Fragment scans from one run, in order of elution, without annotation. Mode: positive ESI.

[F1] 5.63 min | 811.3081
peak_mz  Int.
700.8760  7.6
674.1085  7.3
654.2070  8.3
646.9820  8.2
626.9753  9.9
542.8605  7.1
495.7090  6.6
441.0246  7.9
427.1404  15.8
426.2148  7.9
426.1428  35.6
425.7430  6.8
425.2386  9.5
425.1365  100.0
422.2189  7.1
411.0088  7.2
410.1629  11.6
409.1617  7.2
344.9781  8.8
280.8282  8.9
244.0902  7.6
233.1927  6.5
207.1191  8.6
184.0739  16.9
161.0954  7.2
156.0988  7.1
144.0661  8.5
125.0297  9.6

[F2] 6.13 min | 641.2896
peak_mz  Int.
593.2333  10.5
489.1807  11.3
471.1725  12.0
435.6811  15.7
435.1873  24.7
434.6848  46.8
434.1849  39.2
421.1048  10.3
368.6533  10.5
368.2297  10.8
367.8713  12.0
367.6997  13.7
367.1505  100.0
366.9911  10.6
309.1190  16.9
301.1295  11.7
300.1678  10.1
300.1146  81.1
242.0758  13.7
233.0743  51.0
231.1332  11.8
230.1394  10.5
229.1131  12.7
229.0738  11.8
224.1216  10.8
166.0171  11.3
133.1001  13.3
119.0828  29.2

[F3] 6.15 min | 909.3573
peak_mz  Int.
511.3338  5.2
500.1731  6.0
499.1737  33.6
497.1479  14.1
496.1599  10.8
495.1498  30.2
494.1350  5.7
492.1431  11.2
491.1331  8.6
490.3202  5.7
490.1530  17.1
473.1745  7.3
471.1660  8.5
454.1666  7.7
438.1965  36.2
437.2966  5.3
437.1953  100.0
415.2231  6.3
412.8851  5.7
398.1866  6.9
359.3090  5.8
337.2649  5.4
320.0837  6.3
302.2965  6.2
290.2838  6.7
283.1382  5.4
184.0767  6.2
111.0766  7.4

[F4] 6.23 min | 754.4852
peak_mz  Int.
639.0731  5.2
613.5148  5.9
606.7538  5.2
551.1075  8.9
545.1367  5.3
495.1513  6.6
485.2841  9.3
439.1930  6.4
438.2569  5.2
438.2008  28.1
437.1954  100.0
434.6813  6.6
379.9786  5.2
368.1188  5.2
336.2177  7.8
323.3064  5.3
320.3822  5.3
320.0833  6.0
308.3014  6.0
295.1570  7.1
214.9356  6.3
207.1448  9.4
200.1469  6.6
184.0732  18.8
171.0334  5.5
164.1499  5.7
159.1108  6.6
127.0717  7.5

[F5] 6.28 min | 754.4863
peak_mz  Int.
697.3227  8.7
694.5382  8.0
663.1037  8.3
617.5291  8.8
583.1422  8.8
551.3128  10.7
505.1133  8.0
492.0775  7.2
447.2075  7.4
439.2145  9.8
438.2077  30.2
437.2546  12.4
437.1917  100.0
392.2783  8.3
371.1723  9.6
362.2706  8.3
359.0638  7.6
337.2828  12.6
311.1630  10.7
233.1865  8.8
223.0543  10.7
204.0835  9.9
184.0770  15.7
168.0646  8.0
155.0078  9.0
146.9843  9.9
140.0643  7.6
139.0732  10.2

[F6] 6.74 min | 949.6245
peak_mz  Int.
946.4908  9.9
936.6583  12.3
847.4766  11.9
820.4686  10.3
734.2704  11.7
726.5828  9.0
622.6275  9.9
611.2308  18.7
607.1210  10.1
592.2524  11.7
581.9959  9.6
519.3273  10.3
518.3159  12.9
498.3456  10.9
497.3456  25.5
496.3388  100.0
487.2346  10.1
479.3208  9.4
476.2273  10.7
460.2590  9.4
343.3627  12.1
283.2416  9.4
281.1546  16.2
254.9284  11.7
189.1024  9.0
184.0699  12.5
108.0387  12.5
104.1079  29.2

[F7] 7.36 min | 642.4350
peak_mz  Int.
640.4114  9.0
640.2690  4.4
639.4029  20.8
613.2238  3.8
600.4094  4.4
526.4013  4.6
526.2944  8.1
478.2243  3.6
465.2308  6.8
459.2858  4.2
366.2678  6.1
365.2823  23.0
365.1888  7.0
365.1610  4.7
364.3600  4.3
364.2828  100.0
361.8562  5.3
309.2057  4.0
304.2414  3.8
303.1452  6.2
302.1455  11.9
301.1410  67.9
300.7530  3.6
265.1694  5.3
260.1374  3.5
259.0997  4.7
184.0723  12.6
74.9355  4.6

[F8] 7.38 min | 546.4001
peak_mz  Int.
491.1207  12.6
488.2817  36.5
487.2803  100.0
443.2470  18.9
435.4148  15.2
408.2805  11.3
383.2206  11.3
363.3021  13.7
342.3102  17.8
291.2278  29.1
268.1460  12.1
265.2763  11.9
240.0353  13.5
217.1970  11.3
209.1176  11.9
177.1124  11.9
165.0940  19.5
151.0072  11.9
149.1272  13.5
149.0447  13.7
148.0828  12.6
146.9790  20.4
134.0891  13.9
133.0834  38.8
131.0688  11.9
121.0619  18.7
105.1163  12.8
104.1039  25.0

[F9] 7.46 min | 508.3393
peak_mz  Int.
508.3394  70.0
463.2766  40.0
435.2365  45.4
390.7637  40.8
390.1549  53.1
367.3327  100.0
336.3310  39.2
335.2704  41.6
317.7083  43.1
310.8859  41.6
294.1264  42.3
292.2985  50.8
283.1377  43.1
268.1168  47.7
218.9466  43.1
215.0987  53.9
185.0756  90.8
182.9265  47.7
179.0915  51.6
179.0356  58.5
168.0387  38.5
157.0463  55.4
142.0307  40.8
139.0755  45.4
135.1095  49.2
133.0861  57.7
127.0335  45.4
126.0206  39.2

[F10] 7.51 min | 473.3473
peak_mz  Int.
473.3461  100.0
471.2694  11.8
414.2594  9.3
385.9578  12.3
381.2159  9.3
364.1671  20.3
363.1701  10.2
357.2283  11.8
330.2344  11.2
305.1510  16.9
303.1922  11.2
291.0327  11.8
284.2665  12.1
265.9441  9.6
264.2708  11.4
223.2000  12.8
209.1985  12.5
208.0816  11.2
203.1136  15.0
198.9760  18.9
185.0732  13.0
183.1043  16.2
168.1395  14.6
162.0480  12.1
111.0389  13.7
109.0267  17.8
107.0843  11.8
104.1020  10.7

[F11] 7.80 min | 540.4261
peak_mz  Int.
540.4249  12.8
520.3943  11.2
479.3559  10.6
459.3490  10.3
435.3446  13.3
378.2330  9.7
366.3347  15.3
349.2026  10.6
343.2255  9.7
342.3322  11.4
341.3766  9.9
341.3200  18.2
340.3228  100.0
337.2025  11.0
284.2681  9.7
284.1925  11.4
283.2624  21.8
283.1637  9.7
282.7133  12.4
224.1749  10.6
196.0704  12.6
184.0728  39.1
150.0902  13.5
129.1326  10.8
124.1176  11.5
123.1147  19.3
104.1028  11.9
102.0896  18.6

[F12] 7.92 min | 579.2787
peak_mz  Int.
579.2761  100.0
577.4291  8.5
577.3279  11.2
577.1508  13.6
576.5228  10.1
561.2637  14.7
519.3096  10.3
505.7792  8.5
457.2298  8.5
445.1961  9.1
407.1530  10.1
395.3558  11.1
362.3142  9.1
352.2299  8.9
325.1067  8.9
296.3022  10.0
294.1640  9.4
292.1118  10.1
270.2825  8.2
244.9791  8.7
237.0942  8.5
231.9769  9.8
216.0678  8.2
213.1848  9.8
200.1075  11.6
189.0942  9.8
123.9362  10.7
111.0430  9.2

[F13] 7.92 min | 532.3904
peak_mz  Int.
532.3936  100.0
521.3380  15.7
489.2905  22.4
446.3923  13.5
433.9315  13.8
426.7852  13.3
370.3417  15.5
359.2484  14.6
345.1626  16.0
329.1910  13.0
306.8929  21.0
256.8108  14.9
251.1718  15.7
243.1655  19.1
226.8975  12.7
215.1730  16.9
211.1031  14.9
207.0818  17.1
191.0977  12.4
177.1602  14.9
169.0814  14.9
164.0060  16.3
158.1019  16.3
137.0668  14.6
133.0839  18.2
132.1042  19.3
131.0872  17.7
120.9644  14.6

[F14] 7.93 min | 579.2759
peak_mz  Int.
579.2772  100.0
561.2686  15.6
489.2802  13.6
483.2724  11.2
465.2733  11.2
439.3359  11.0
400.2480  13.8
395.3532  13.0
375.1933  14.7
360.3913  11.9
341.3109  11.2
308.1482  15.2
306.9768  14.9
304.1207  11.2
280.2590  12.3
271.3199  11.2
235.1701  11.6
214.7610  13.2
213.1154  12.1
213.0951  13.8
208.0042  12.7
202.0244  15.8
184.0731  22.2
182.1963  11.4
158.0171  11.6
139.0429  12.7
120.0851  12.3
98.9151  11.2

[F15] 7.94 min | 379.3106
peak_mz  Int.
379.3114  100.0
377.3217  8.1
360.2894  10.5
331.3155  6.4
322.3781  7.9
322.2746  8.5
319.1917  7.9
283.0948  7.8
279.1254  7.3
278.1134  8.8
271.0056  7.8
265.2736  9.3
264.2773  6.7
255.1129  10.9
249.1411  8.3
196.2015  11.2
195.0939  16.6
184.0646  10.5
182.1266  11.7
182.0812  16.2
170.8673  13.6
169.0713  9.5
166.1196  11.9
156.0815  8.1
148.0928  9.7
107.0473  7.1
104.0067  7.8
91.0528  7.8

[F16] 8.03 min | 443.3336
peak_mz  Int.
443.3355  100.0
435.2868  10.2
402.2027  9.2
381.0567  10.2
369.3251  14.9
355.1348  10.9
306.1100  13.0
302.2376  14.2
289.1434  12.1
283.2785  11.8
283.2518  14.0
282.2924  16.6
266.1839  14.9
264.2675  9.5
261.1422  14.9
231.0878  10.6
202.1317  11.1
193.0593  11.3
189.0123  9.5
171.1323  12.8
167.0508  16.6
165.1269  12.8
156.0839  14.4
146.0604  10.6
133.1023  17.3
107.8488  18.2
96.0748  10.4
83.0842  15.8

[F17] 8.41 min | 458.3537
peak_mz  Int.
458.3525  100.0
442.0432  11.8
439.3391  9.3
438.3373  12.0
411.3750  12.2
411.2743  10.7
394.3397  13.8
383.3419  14.4
382.3433  19.3
337.1730  11.6
285.2220  10.3
285.1783  11.4
271.1163  11.4
261.1282  12.8
255.1187  10.1
241.9733  11.4
241.1577  10.5
225.1281  10.1
225.0834  11.0
213.9951  10.3
209.1148  10.5
175.1470  8.9
168.0896  10.7
162.1313  9.9
157.1758  9.3
144.0802  30.4
142.9894  9.1
135.1210  13.8

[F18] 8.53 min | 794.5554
peak_mz  Int.
738.5443  12.6
738.4751  22.6
735.5233  14.5
655.5626  27.8
653.5530  13.1
636.4626  12.5
635.5292  30.3
618.5149  15.6
617.5114  29.1
608.5569  12.3
607.5548  24.0
606.5514  31.4
605.5495  51.3
603.5333  20.3
536.4381  13.5
535.4316  31.4
496.4135  20.6
495.4102  36.6
464.3257  12.0
353.2880  12.1
352.2803  13.1
267.2657  19.8
185.0727  18.0
184.0728  100.0
146.9778  18.6
140.0685  48.2
125.0007  11.8
109.1002  11.8

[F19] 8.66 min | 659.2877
peak_mz  Int.
659.2840  100.0
640.3116  13.2
638.4244  12.2
632.6215  13.2
615.3719  13.7
583.2477  13.2
573.9908  16.8
519.4376  12.7
471.2384  11.7
443.3523  14.5
422.2592  13.0
350.0878  12.7
335.2267  14.0
323.1846  11.7
314.9859  13.2
283.2648  17.4
267.1249  14.0
260.0862  13.7
242.2826  12.7
205.0842  13.0
201.0984  15.0
199.1300  14.5
184.0817  14.8
155.0052  15.3
149.1297  15.8
139.1130  17.4
130.0943  15.0
107.0738  13.0

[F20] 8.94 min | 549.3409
peak_mz  Int.
549.3435  100.0
546.3821  17.2
490.3177  30.9
489.3169  70.0
469.2943  20.4
459.7235  14.9
437.2149  59.0
416.2313  14.6
396.2248  15.3
392.3763  13.7
388.2293  16.5
378.1989  24.3
377.1942  42.8
351.2156  17.4
264.2638  21.5
259.1508  13.7
225.0770  18.5
208.0812  19.7
207.0693  24.9
184.0682  14.0
179.0682  21.3
165.1113  14.2
137.0783  19.7
135.0864  13.5
127.0783  14.9
121.1087  13.5
97.1063  14.6
46.9325  14.6

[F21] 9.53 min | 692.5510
peak_mz  Int.
689.4885  13.0
667.9036  14.8
557.3080  10.5
553.5355  12.4
552.5388  38.7
552.1393  10.3
551.5116  20.1
550.5212  19.7
536.4878  10.5
528.3648  10.7
326.3552  12.2
326.2978  15.6
326.1111  10.5
322.1637  11.8
322.0745  10.1
309.2795  10.3
305.1682  11.8
298.1700  10.1
295.2766  11.0
232.1314  12.8
204.0878  18.2
185.0920  11.0
185.0712  12.2
184.0723  100.0
165.1115  11.4
138.0530  12.6
124.0469  10.5
53.9908  12.2

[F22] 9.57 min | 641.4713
peak_mz  Int.
608.4883  13.0
584.3913  27.0
472.2620  12.8
394.2149  19.6
358.1904  19.1
322.1649  15.1
321.1548  18.2
320.1489  75.7
302.1393  26.1
293.1591  18.7
292.1513  17.5
284.1355  13.2
283.1222  18.4
281.1595  51.0
280.1565  100.0
278.1357  13.7
274.1412  30.1
262.1411  24.1
256.8490  11.9
256.1339  29.2
241.1061  24.3
236.1005  12.1
235.1504  15.9
234.1476  49.6
223.1404  13.0
223.0947  15.0
216.1388  12.6
176.1423  11.9

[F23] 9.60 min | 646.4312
peak_mz  Int.
646.4286  68.1
644.5238  9.0
644.4156  100.0
586.4424  13.4
586.4009  25.8
584.3927  34.6
534.3086  19.0
532.2888  14.5
509.4518  10.1
474.2846  8.9
472.2618  15.3
348.2125  11.4
320.1485  42.7
302.1346  24.2
292.1561  10.6
283.1199  10.8
280.1516  14.0
265.1095  9.5
264.2695  15.9
234.1515  25.4
229.1296  9.0
228.1313  12.5
223.0942  14.2
217.1445  11.7
207.1378  22.1
205.0890  12.5
189.0670  8.6
177.0865  11.4

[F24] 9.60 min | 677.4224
peak_mz  Int.
677.4242  100.0
674.4459  12.2
663.4480  10.5
618.3989  9.6
617.4846  8.7
617.4033  19.2
607.3854  9.9
577.5305  9.3
565.3031  13.0
552.3298  8.4
551.3316  17.1
538.4787  8.8
536.5416  15.2
523.2552  8.7
507.2915  12.5
505.2801  21.7
495.2663  10.9
365.2602  9.5
352.1704  8.7
298.1031  11.2
297.0929  13.8
293.3022  8.7
293.1695  13.7
292.3090  9.3
267.2617  12.4
233.1138  8.3
215.1543  8.5
158.9930  8.7

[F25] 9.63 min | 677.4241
peak_mz  Int.
677.4249  100.0
675.4673  12.4
674.4651  12.1
664.4501  8.4
638.4103  5.1
618.4094  6.5
617.4025  24.5
607.3961  11.7
565.3016  11.9
551.3314  10.5
506.2867  9.8
505.2839  14.1
495.2661  6.9
453.1715  6.0
449.2258  5.4
439.2199  8.6
410.3040  5.4
366.3439  5.2
354.1654  5.4
301.0535  5.1
280.0946  9.8
279.0871  5.2
253.0975  5.0
225.0510  5.9
217.0843  6.9
184.0729  9.5
164.0711  5.0
138.0321  5.1

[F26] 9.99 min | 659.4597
peak_mz  Int.
659.4598  100.0
657.5126  13.0
656.6548  15.4
600.4542  18.4
599.4335  60.6
577.4755  18.7
563.3969  14.7
548.2462  13.5
502.5103  12.6
487.4016  13.5
487.3214  12.1
475.5336  12.4
466.3471  13.3
465.3326  19.3
445.2634  28.0
443.3289  14.9
417.2762  13.5
417.2058  12.1
406.3838  12.6
353.2045  25.4
287.2401  13.8
224.1482  12.4
223.1345  13.0
205.1056  13.3
177.1115  14.9
167.1407  12.1
155.1094  12.8
137.0925  16.1

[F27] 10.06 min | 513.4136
peak_mz  Int.
513.4118  100.0
510.4789  10.5
471.3632  10.7
469.4276  9.2
469.3200  11.2
452.3923  9.0
444.8015  9.7
429.2192  10.7
408.7866  10.5
404.1818  14.0
383.2943  12.7
372.9817  9.7
365.8031  9.5
354.1086  10.7
352.3489  16.0
343.8229  14.5
283.2613  10.0
280.3049  13.5
271.2832  8.2
249.1468  17.5
240.1554  11.2
205.1382  9.0
201.1237  13.2
180.8808  12.2
169.0114  9.2
160.0925  14.7
124.9984  10.2
120.1284  11.0

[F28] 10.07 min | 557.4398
peak_mz  Int.
557.4405  100.0
555.5783  11.0
554.5643  12.2
554.4156  9.0
538.4917  12.4
520.6567  12.4
520.5933  10.1
516.3748  9.4
514.3622  13.3
486.5147  16.3
476.1790  9.7
475.2815  10.6
453.2595  9.2
426.2633  10.1
413.2679  12.4
372.3523  12.0
328.7616  12.2
282.2652  12.9
280.2650  12.6
257.2694  10.1
252.2691  16.8
238.1143  12.4
203.1472  12.2
196.9842  14.0
188.0649  11.3
174.1434  9.7
156.9889  9.0
139.0895  11.0

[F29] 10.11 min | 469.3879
peak_mz  Int.
469.3873  100.0
466.9298  3.4
461.8623  3.4
450.4000  4.4
448.5162  4.1
441.2378  4.1
399.2226  3.1
397.9487  4.8
395.3873  5.4
384.3273  6.7
383.3186  5.0
368.3557  6.0
354.3339  3.3
322.3852  4.0
308.3296  3.7
289.2484  6.2
285.9347  3.4
285.1655  5.2
264.2644  5.6
249.1160  4.1
230.1582  5.2
228.0820  5.4
214.0770  3.2
203.1618  3.3
198.2421  3.2
198.2225  3.7
131.0850  4.9
112.0130  5.1

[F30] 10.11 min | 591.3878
peak_mz  Int.
591.3902  100.0
588.3963  24.1
547.3594  17.0
546.3695  18.8
545.3601  30.7
535.3287  24.4
533.3843  18.2
531.3572  25.6
481.2826  31.8
479.2636  40.3
425.3993  19.3
421.2526  18.5
367.1472  16.2
365.3137  17.0
309.3812  25.6
309.1225  23.6
302.1790  17.6
293.0642  16.8
214.0787  44.6
213.0769  100.0
196.1402  16.8
193.0505  18.2
171.1324  16.2
169.0828  21.0
168.0673  18.2
167.0676  34.4
139.0734  28.1
123.0770  16.8

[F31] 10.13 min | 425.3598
peak_mz  Int.
425.3594  100.0
423.4447  6.8
420.7289  7.1
413.8827  9.9
361.1647  5.1
354.2659  4.3
336.1883  4.8
324.3256  5.1
310.2974  5.1
310.1538  6.0
303.1433  5.7
299.1419  7.9
275.2858  3.6
274.2281  7.6
273.0608  8.7
265.1274  3.7
236.0882  4.8
208.0755  4.9
201.1661  5.9
185.8878  6.8
184.0871  8.3
183.0395  5.7
161.1331  8.2
152.1403  8.0
142.9966  5.4
135.1165  7.7
121.0715  9.4
89.0606  8.3

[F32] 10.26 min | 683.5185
peak_mz  Int.
519.3820  12.2
516.3339  16.3
495.2750  10.8
382.2310  10.9
364.2130  17.4
325.1631  32.9
309.1450  19.9
308.1486  100.0
306.1301  25.5
294.1401  10.4
292.1423  10.1
291.1443  10.8
290.1358  14.1
276.1474  10.9
269.0999  40.7
262.1474  15.8
251.0914  68.8
249.1439  10.3
244.1404  11.9
233.0843  19.8
223.0967  13.6
216.1411  11.1
205.0856  22.5
203.0709  10.9
188.0814  15.0
187.0708  16.8
143.0680  12.0
120.9644  10.3

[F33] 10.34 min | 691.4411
peak_mz  Int.
691.4387  100.0
689.6852  18.2
689.6318  12.2
689.4816  56.3
688.6089  13.9
688.4759  80.5
632.4582  17.1
631.4162  17.4
550.4927  12.6
549.4989  17.6
516.3565  13.7
311.1108  16.2
308.1446  17.1
307.8831  12.6
270.1032  16.9
269.1018  36.3
262.1456  21.2
261.1457  12.2
253.1033  25.7
252.0923  12.4
251.0914  44.0
244.1369  16.2
233.0792  22.2
205.0861  18.9
184.0706  20.5
159.0859  12.1
128.1295  12.2
95.0838  15.6

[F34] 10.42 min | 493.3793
peak_mz  Int.
493.3745  11.2
455.3420  8.1
454.3266  10.0
452.3319  13.6
451.3354  29.9
435.3254  16.8
434.3980  8.7
434.3256  30.2
433.3928  7.5
433.3226  65.1
414.4001  8.2
406.8437  7.9
406.3270  25.0
405.3276  100.0
390.3863  8.6
253.0411  26.0
252.1522  8.3
252.0481  7.8
235.1329  7.5
231.0541  8.3
225.2652  7.4
220.2101  7.9
195.0833  8.6
181.0487  10.6
179.8743  8.1
177.0832  8.9
153.0537  8.9
123.1186  9.7

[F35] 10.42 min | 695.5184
peak_mz  Int.
693.5178  6.7
692.4703  6.3
632.4262  5.6
528.3320  5.4
491.3672  5.3
387.2624  6.0
382.2637  5.9
376.2161  7.1
321.1547  18.0
320.1492  100.0
302.1370  14.2
292.1544  11.7
275.1207  5.1
274.1412  19.4
270.2038  5.3
262.1192  5.3
257.1372  9.6
256.1302  13.9
246.1518  13.3
228.1382  5.2
228.0815  5.9
223.0926  5.1
219.1288  7.0
206.1130  5.1
199.2449  5.1
165.0539  6.3
83.0786  5.2
46.0406  6.0

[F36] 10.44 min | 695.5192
peak_mz  Int.
693.5163  8.7
692.4354  6.8
661.9113  5.2
647.4012  5.9
409.3297  5.1
394.2295  11.2
376.2094  18.5
338.1596  6.2
330.2087  8.0
321.1493  44.3
320.1497  100.0
302.1423  34.8
293.1544  8.0
292.1519  19.7
275.1423  10.8
274.1433  18.6
265.0142  6.3
257.1365  7.6
256.1309  14.3
251.0930  5.6
246.1496  14.9
231.1601  6.2
203.1360  10.6
201.1147  5.1
150.1267  6.0
133.0036  5.4
99.0474  5.7
85.0948  5.4

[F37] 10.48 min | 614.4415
peak_mz  Int.
614.4372  100.0
612.6969  10.4
611.8820  10.2
611.6411  8.6
611.4149  10.2
587.2017  8.8
581.8240  10.1
579.5391  10.1
566.5819  8.9
546.5026  9.3
503.3146  14.6
502.3164  20.1
340.2834  8.4
339.2867  8.4
300.7502  11.9
295.1505  8.8
250.1305  12.0
248.1256  8.8
239.0883  20.3
230.1642  10.4
223.0753  11.0
221.0817  16.1
203.0712  9.4
185.1327  9.3
184.0659  12.2
181.0470  8.6
161.1157  8.4
107.0843  12.2

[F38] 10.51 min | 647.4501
peak_mz  Int.
647.4477  100.0
645.6082  7.1
645.4793  7.2
643.1900  5.2
587.5485  6.5
585.0256  6.8
535.3242  24.3
524.1420  6.7
423.1950  5.3
423.0154  6.3
405.1963  6.0
354.9772  5.5
346.1899  5.6
343.1859  5.8
341.0056  5.5
336.2249  7.0
335.2200  6.7
292.2239  5.2
280.2553  12.0
279.1947  5.7
264.2674  32.0
262.2772  5.4
253.0684  5.6
252.2756  6.2
211.0915  5.9
184.0725  5.8
118.1000  5.4
110.0668  6.6

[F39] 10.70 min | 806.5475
peak_mz  Int.
804.6096  10.0
802.5474  7.9
760.5358  10.4
751.5290  10.6
750.5111  13.8
749.4924  17.3
747.4871  11.0
740.5594  9.8
739.5537  28.0
738.5477  57.3
626.5214  10.6
625.5186  14.0
623.4855  8.1
621.5025  7.4
601.5458  7.3
565.4467  8.1
477.3170  9.3
395.1342  7.4
311.1121  7.3
293.1696  7.1
185.0835  8.5
184.1116  8.5
184.0738  100.0
146.9813  17.7
117.0881  7.6
89.0532  7.3
87.0368  10.8
86.0928  7.2

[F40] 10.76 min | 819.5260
peak_mz  Int.
819.5278  52.7
817.6327  32.1
817.5850  48.8
816.5531  36.4
774.4960  16.1
763.5485  17.3
760.5172  17.9
679.5712  17.6
617.6036  20.3
613.5621  15.8
604.4955  17.6
587.4003  16.1
546.4246  17.0
492.1539  17.9
445.2688  17.0
412.2318  18.2
389.2852  18.5
323.1100  32.4
284.1241  21.2
277.1058  28.5
267.2332  16.4
244.1716  19.7
184.0737  100.0
169.9568  21.2
155.1271  16.7
139.1487  17.6
124.0495  16.4
117.0872  16.1

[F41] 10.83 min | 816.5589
peak_mz  Int.
816.5598  37.6
814.5527  9.4
813.6063  9.7
757.5528  9.6
509.3200  13.1
461.2415  8.9
453.2929  10.2
453.2421  15.4
399.2690  9.1
379.1728  19.4
361.1653  11.7
347.1812  10.2
343.1337  11.7
341.3098  8.9
325.1288  11.6
323.1107  44.9
305.1091  16.1
277.1126  12.5
264.2654  17.0
223.9602  9.6
222.0870  9.7
213.0915  10.8
207.9981  17.7
185.0749  15.4
184.1974  12.7
184.0725  100.0
179.9968  11.0
113.1303  9.7

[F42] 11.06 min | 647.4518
peak_mz  Int.
647.4520  100.0
536.3336  10.5
535.3246  23.2
519.1948  2.5
479.2629  3.6
462.2732  2.5
423.2007  8.7
412.3205  2.7
406.2281  3.6
267.8053  2.5
264.2671  3.6
262.2535  2.7
255.0847  2.8
253.0758  2.7
229.0704  5.6
217.0630  2.6
215.0674  2.7
213.0809  4.1
194.0513  2.7
193.0432  4.9
191.0845  2.5
183.0589  2.7
181.0496  2.6
176.0643  2.5
167.0692  2.7
164.0765  3.1
159.0210  2.5
82.9431  2.5

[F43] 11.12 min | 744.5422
peak_mz  Int.
744.5388  100.0
742.5211  77.9
685.4805  16.7
630.4097  19.1
624.0910  19.8
606.5605  28.7
605.5468  46.6
604.5304  47.3
603.5275  86.5
421.2835  15.9
411.8832  16.2
339.1103  16.7
317.1628  15.9
308.2906  17.7
270.1059  22.8
267.2631  15.2
265.2471  26.5
251.0918  53.4
243.2148  16.2
233.0787  19.6
187.0957  15.7
184.8674  17.7
184.0714  59.8
178.8760  15.4
150.0633  17.9
146.9770  15.2
124.0401  15.0
95.0864  16.7

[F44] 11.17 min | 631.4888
peak_mz  Int.
631.4880  31.2
629.7278  9.8
629.5649  19.4
629.4659  100.0
628.6094  18.7
613.6107  12.9
574.5032  14.0
538.3793  12.0
527.3486  9.6
493.9644  12.9
481.2578  12.5
401.3402  11.1
399.2761  10.7
393.2063  9.6
383.2699  10.5
373.2313  11.1
333.2414  11.4
317.2078  10.5
281.2500  10.0
264.2597  13.6
192.1370  14.9
182.1417  11.1
163.1473  10.0
163.0559  9.8
121.0973  11.1
120.9792  14.0
118.1233  9.8
89.0565  12.0

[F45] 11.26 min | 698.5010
peak_mz  Int.
696.6364  25.5
695.6285  28.0
694.6191  34.0
566.3120  16.1
503.3149  21.0
480.1964  16.4
471.2090  17.9
419.2141  17.3
387.3180  17.0
329.2959  15.5
315.1734  15.8
314.7431  20.1
307.1091  23.4
298.0432  15.8
274.0343  16.1
264.2661  20.1
194.0245  16.7
184.0752  28.3
150.0148  17.9
135.0774  17.3
134.1019  16.1
133.0657  20.4
120.0839  16.1
119.0820  100.0
117.0902  18.8
112.0466  19.5
111.0433  19.8
85.0967  16.4

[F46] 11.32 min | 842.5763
peak_mz  Int.
842.5756  100.0
840.5494  9.8
840.4824  10.0
782.1138  9.2
659.6164  10.0
605.4818  9.2
599.4994  11.7
537.3217  10.1
497.3164  9.7
389.1431  9.7
381.2430  9.5
369.1685  10.3
367.3414  8.7
346.1666  19.9
308.1480  9.2
300.1677  8.9
298.2766  9.2
282.1456  8.7
263.0764  8.7
227.9576  9.4
205.1499  10.9
193.0455  9.2
184.0712  10.0
160.1054  9.4
153.1081  10.4
153.0392  8.4
145.0819  8.6
117.0848  12.9

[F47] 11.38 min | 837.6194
peak_mz  Int.
834.5773  15.5
833.5532  26.7
780.5432  17.1
747.4772  18.7
723.5156  14.2
628.7562  13.7
478.2985  18.9
465.2812  14.4
444.7809  14.4
382.1990  13.0
365.1756  22.1
364.1767  64.6
347.1712  33.6
346.9004  15.5
346.1649  100.0
328.1604  14.2
318.1732  20.3
296.1276  15.3
295.1193  18.0
282.1586  17.1
282.1319  13.5
131.0302  15.5
108.0841  20.3
102.0674  14.4
97.0734  15.8
95.0817  14.8
88.0448  14.8
85.0966  14.4

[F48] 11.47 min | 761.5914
peak_mz  Int.
759.5684  6.3
758.5530  8.5
757.5413  16.9
721.7968  2.8
698.5378  3.1
697.5282  2.9
690.3970  3.0
642.5111  3.1
552.5095  2.7
482.3688  3.2
364.9836  3.3
299.2012  2.7
264.9534  2.6
257.1332  3.0
246.2663  3.4
216.9194  3.0
210.1515  2.5
185.0758  6.6
184.0734  100.0
167.9840  4.9
152.0157  2.9
135.0937  3.1
124.9983  8.5
120.9669  2.7
104.1082  2.5
101.0700  2.8
97.0987  2.9
86.0958  3.8

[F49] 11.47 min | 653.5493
peak_mz  Int.
610.4329  7.0
481.0163  6.9
467.3333  6.8
421.3623  7.3
355.2141  14.2
351.2677  6.7
338.2081  6.9
337.1990  9.9
316.0497  6.7
282.1408  10.8
265.2738  8.8
265.1735  6.9
265.1317  10.8
264.2643  7.0
264.1242  39.1
262.1073  7.0
243.0872  20.0
226.0770  9.8
225.0754  100.0
207.0675  37.2
190.1254  9.1
179.0705  12.5
163.1204  7.2
161.0611  13.2
158.9654  8.5
137.0904  7.0
135.0013  7.2
113.0591  7.4

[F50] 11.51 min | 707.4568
peak_mz  Int.
705.6430  11.5
671.0215  15.4
642.5189  25.5
611.5284  11.7
566.5682  13.3
537.4008  14.5
505.3690  11.9
489.3923  10.8
428.2533  11.2
382.8521  12.2
380.3165  12.6
283.2622  13.8
266.0676  13.5
253.2432  14.2
242.2926  15.8
231.9411  12.2
191.1530  14.0
185.0724  22.5
184.0734  100.0
183.7964  11.9
181.1167  16.5
155.0106  12.6
124.9943  14.7
121.0981  20.2
102.0716  14.7
101.0684  76.1
98.0688  15.1
67.0007  12.2

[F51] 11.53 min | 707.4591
peak_mz  Int.
705.7039  10.5
705.5110  9.6
704.6160  12.3
704.5789  17.1
686.5693  10.5
663.4418  12.6
641.5081  16.9
564.5596  11.4
542.5515  9.6
541.3252  10.0
531.3953  9.4
522.3929  13.9
476.4455  9.4
469.3951  14.6
467.3388  9.8
432.8320  9.1
389.8932  10.5
350.1226  11.0
335.1552  12.1
299.3252  16.7
291.2094  14.4
246.2290  11.9
187.0747  24.9
185.0732  10.5
184.0734  100.0
177.1660  12.3
102.0697  17.3
101.0673  46.3

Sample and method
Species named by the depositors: Homo sapiens
Instrument: maXis
Study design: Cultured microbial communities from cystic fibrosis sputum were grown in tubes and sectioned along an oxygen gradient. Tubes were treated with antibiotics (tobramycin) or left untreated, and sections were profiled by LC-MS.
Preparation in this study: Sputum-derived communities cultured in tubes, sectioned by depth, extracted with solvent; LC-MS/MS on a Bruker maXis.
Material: sputum culture section
Project: 3D WinCF Tubes
